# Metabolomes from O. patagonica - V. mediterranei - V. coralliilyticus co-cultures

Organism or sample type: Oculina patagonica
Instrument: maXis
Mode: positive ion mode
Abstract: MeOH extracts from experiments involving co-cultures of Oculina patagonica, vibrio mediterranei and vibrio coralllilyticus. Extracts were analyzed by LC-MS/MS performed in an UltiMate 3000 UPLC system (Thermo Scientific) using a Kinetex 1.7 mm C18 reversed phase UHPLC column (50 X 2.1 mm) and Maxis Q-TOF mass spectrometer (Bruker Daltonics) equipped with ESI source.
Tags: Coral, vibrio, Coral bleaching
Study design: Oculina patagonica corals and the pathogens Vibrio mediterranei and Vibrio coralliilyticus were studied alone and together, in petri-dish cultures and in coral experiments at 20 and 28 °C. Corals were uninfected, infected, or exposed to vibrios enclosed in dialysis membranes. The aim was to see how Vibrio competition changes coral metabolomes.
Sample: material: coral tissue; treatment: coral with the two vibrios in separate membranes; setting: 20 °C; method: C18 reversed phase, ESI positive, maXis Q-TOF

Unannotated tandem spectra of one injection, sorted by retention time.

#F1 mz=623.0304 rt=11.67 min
ions <- data.frame(mz = c(623.027, 540.015, 476.008, 393.974, 477.993, 558.016, 167.018, 415.976, 208.961, 289.939),
  intensity = c(1.000, 0.883, 0.616, 0.386, 0.357, 0.355, 0.290, 0.264, 0.254, 0.243))

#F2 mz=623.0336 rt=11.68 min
ions <- data.frame(mz = c(623.035, 540.013, 477.990, 351.946, 479.004, 233.005, 290.017, 325.111, 286.982, 415.963),
  intensity = c(1.000, 0.660, 0.541, 0.331, 0.268, 0.262, 0.252, 0.231, 0.215, 0.206))

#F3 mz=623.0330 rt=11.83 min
ions <- data.frame(mz = c(540.006, 477.996, 475.992, 558.007, 265.923, 559.019, 158.972, 172.036, 148.983, 531.231),
  intensity = c(1.000, 0.518, 0.466, 0.443, 0.293, 0.265, 0.209, 0.209, 0.194, 0.192))

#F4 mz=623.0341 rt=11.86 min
ions <- data.frame(mz = c(623.030, 540.004, 475.994, 477.985, 124.003, 415.970, 426.174, 315.016, 235.003, 105.984),
  intensity = c(1.000, 0.572, 0.390, 0.301, 0.261, 0.255, 0.234, 0.219, 0.215, 0.200))

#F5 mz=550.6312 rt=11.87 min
ions <- data.frame(mz = c(530.842, 170.955, 437.231, 314.039, 162.104, 117.961, 548.334, 511.005, 439.021, 253.097),
  intensity = c(1.000, 0.879, 0.858, 0.808, 0.777, 0.737, 0.707, 0.697, 0.687, 0.677))

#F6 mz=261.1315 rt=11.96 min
ions <- data.frame(mz = c(261.130, 115.972, 176.115, 157.102, 107.965),
  intensity = c(1.000, 0.109, 0.108, 0.087, 0.077))

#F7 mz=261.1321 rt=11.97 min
ions <- data.frame(mz = c(261.131, 185.037, 122.062, 115.956, 184.090, 204.147, 234.099),
  intensity = c(1.000, 0.115, 0.109, 0.090, 0.076, 0.073, 0.034))

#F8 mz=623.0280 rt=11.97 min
ions <- data.frame(mz = c(623.029, 540.009, 558.022, 477.993, 475.996, 217.106, 216.918, 419.002, 621.422, 455.984),
  intensity = c(1.000, 0.604, 0.439, 0.406, 0.372, 0.364, 0.349, 0.315, 0.307, 0.282))

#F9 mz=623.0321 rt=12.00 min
ions <- data.frame(mz = c(623.030, 540.007, 455.980, 558.003, 477.988, 393.973, 158.971, 413.983, 555.047, 415.011),
  intensity = c(1.000, 0.912, 0.588, 0.496, 0.406, 0.320, 0.264, 0.255, 0.252, 0.237))

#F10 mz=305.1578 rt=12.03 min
ions <- data.frame(mz = c(305.161, 181.025, 303.132, 219.077, 174.025),
  intensity = c(1.000, 0.113, 0.089, 0.067, 0.050))

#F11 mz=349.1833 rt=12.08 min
ions <- data.frame(mz = c(349.182, 279.091, 138.054, 212.974, 119.008, 331.154, 193.125, 231.062, 347.180, 190.892),
  intensity = c(1.000, 0.144, 0.143, 0.136, 0.117, 0.106, 0.100, 0.098, 0.098, 0.070))

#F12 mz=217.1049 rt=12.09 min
ions <- data.frame(mz = c(217.102, 96.087, 96.901, 176.140, 160.121, 215.152, 201.125, 197.125, 126.962, 175.126),
  intensity = c(1.000, 0.121, 0.095, 0.075, 0.074, 0.063, 0.060, 0.059, 0.052, 0.042))

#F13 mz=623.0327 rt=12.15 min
ions <- data.frame(mz = c(623.031, 539.997, 558.017, 393.973, 477.992, 415.973, 475.992, 413.976, 621.416, 455.991),
  intensity = c(1.000, 0.639, 0.413, 0.161, 0.153, 0.147, 0.133, 0.129, 0.107, 0.100))

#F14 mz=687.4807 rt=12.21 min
ions <- data.frame(mz = c(687.482, 170.000, 151.982, 171.001, 671.780, 216.925, 177.051, 226.988, 232.900, 288.953),
  intensity = c(1.000, 0.297, 0.110, 0.067, 0.063, 0.063, 0.058, 0.052, 0.050, 0.048))

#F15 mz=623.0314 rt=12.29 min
ions <- data.frame(mz = c(540.006, 623.033, 558.017, 455.990, 477.987, 393.973, 475.997, 541.011, 351.957, 413.975),
  intensity = c(1.000, 0.917, 0.327, 0.305, 0.264, 0.241, 0.185, 0.178, 0.164, 0.164))

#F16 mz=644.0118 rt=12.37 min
ions <- data.frame(mz = c(518.494, 500.479, 501.485, 644.009, 262.256, 519.499, 280.267, 221.917, 98.103, 552.002),
  intensity = c(1.000, 0.882, 0.661, 0.629, 0.590, 0.360, 0.210, 0.151, 0.133, 0.133))

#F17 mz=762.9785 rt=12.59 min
ions <- data.frame(mz = c(695.971, 677.974, 721.969, 602.035, 739.962, 678.965, 477.984, 705.982, 675.969, 657.954),
  intensity = c(1.000, 0.797, 0.517, 0.497, 0.427, 0.253, 0.240, 0.227, 0.187, 0.152))

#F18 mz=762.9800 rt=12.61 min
ions <- data.frame(mz = c(677.966, 721.949, 695.975, 602.023, 678.967, 739.961, 696.981, 740.949, 547.163, 675.975),
  intensity = c(1.000, 0.663, 0.369, 0.317, 0.262, 0.227, 0.162, 0.138, 0.129, 0.119))

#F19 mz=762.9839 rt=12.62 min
ions <- data.frame(mz = c(677.963, 721.961, 602.032, 695.958, 539.999, 739.975, 697.968, 722.935, 584.039, 723.213),
  intensity = c(1.000, 0.696, 0.581, 0.568, 0.377, 0.212, 0.180, 0.177, 0.169, 0.160))

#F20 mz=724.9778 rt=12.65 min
ions <- data.frame(mz = c(701.956, 711.947, 262.939, 266.917, 705.959, 452.985, 123.967, 289.055, 703.953, 622.026),
  intensity = c(1.000, 0.332, 0.153, 0.153, 0.153, 0.152, 0.150, 0.149, 0.146, 0.140))

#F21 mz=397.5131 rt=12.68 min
ions <- data.frame(mz = c(115.963, 133.969, 115.944, 131.976, 250.927, 338.984, 246.934, 334.409, 316.989, 277.964),
  intensity = c(1.000, 0.561, 0.172, 0.147, 0.129, 0.116, 0.113, 0.107, 0.106, 0.097))

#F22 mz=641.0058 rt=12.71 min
ions <- data.frame(mz = c(481.689, 602.025, 350.883, 316.890, 511.688, 449.795, 622.034, 436.524, 513.152, 574.133),
  intensity = c(1.000, 0.920, 0.858, 0.832, 0.761, 0.752, 0.734, 0.690, 0.690, 0.664))

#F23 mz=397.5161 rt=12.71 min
ions <- data.frame(mz = c(115.959, 133.970, 350.001, 113.967, 308.967, 338.992, 348.993, 286.982, 151.980, 326.981),
  intensity = c(1.000, 0.774, 0.306, 0.273, 0.273, 0.252, 0.201, 0.173, 0.172, 0.172))

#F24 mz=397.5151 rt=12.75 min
ions <- data.frame(mz = c(115.961, 133.972, 298.972, 328.977, 277.969, 331.953, 131.977, 337.992, 241.936, 307.979),
  intensity = c(1.000, 0.986, 0.366, 0.288, 0.280, 0.260, 0.244, 0.240, 0.230, 0.218))

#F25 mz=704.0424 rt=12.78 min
ions <- data.frame(mz = c(644.002, 645.010, 622.036, 546.026, 640.258, 476.784, 340.885, 543.120, 640.954, 192.941),
  intensity = c(1.000, 0.505, 0.182, 0.179, 0.176, 0.153, 0.146, 0.129, 0.124, 0.121))

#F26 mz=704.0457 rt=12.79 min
ions <- data.frame(mz = c(644.017, 602.024, 622.031, 680.991, 645.995, 286.944, 266.123, 485.134, 645.001, 279.005),
  intensity = c(1.000, 0.396, 0.380, 0.226, 0.222, 0.179, 0.177, 0.171, 0.166, 0.154))

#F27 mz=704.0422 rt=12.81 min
ions <- data.frame(mz = c(644.006, 622.021, 602.039, 540.619, 645.012, 601.317, 585.601, 638.469, 475.694, 612.668),
  intensity = c(1.000, 0.338, 0.262, 0.220, 0.195, 0.165, 0.146, 0.135, 0.132, 0.126))

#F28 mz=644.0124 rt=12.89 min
ions <- data.frame(mz = c(644.013, 602.031, 377.832, 519.032, 208.963, 271.051, 625.960, 517.990, 620.236, 260.929),
  intensity = c(1.000, 0.744, 0.152, 0.150, 0.148, 0.145, 0.145, 0.139, 0.134, 0.132))

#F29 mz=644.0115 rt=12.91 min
ions <- data.frame(mz = c(644.011, 602.021, 323.190, 119.999, 354.825, 412.912, 558.034, 296.996, 393.970, 516.908),
  intensity = c(1.000, 0.212, 0.138, 0.128, 0.121, 0.107, 0.094, 0.090, 0.090, 0.080))

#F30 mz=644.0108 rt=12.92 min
ions <- data.frame(mz = c(644.005, 603.021, 602.006, 455.985, 289.985, 579.037, 582.027, 236.900, 282.815, 519.995),
  intensity = c(1.000, 0.192, 0.181, 0.162, 0.128, 0.122, 0.119, 0.110, 0.106, 0.097))
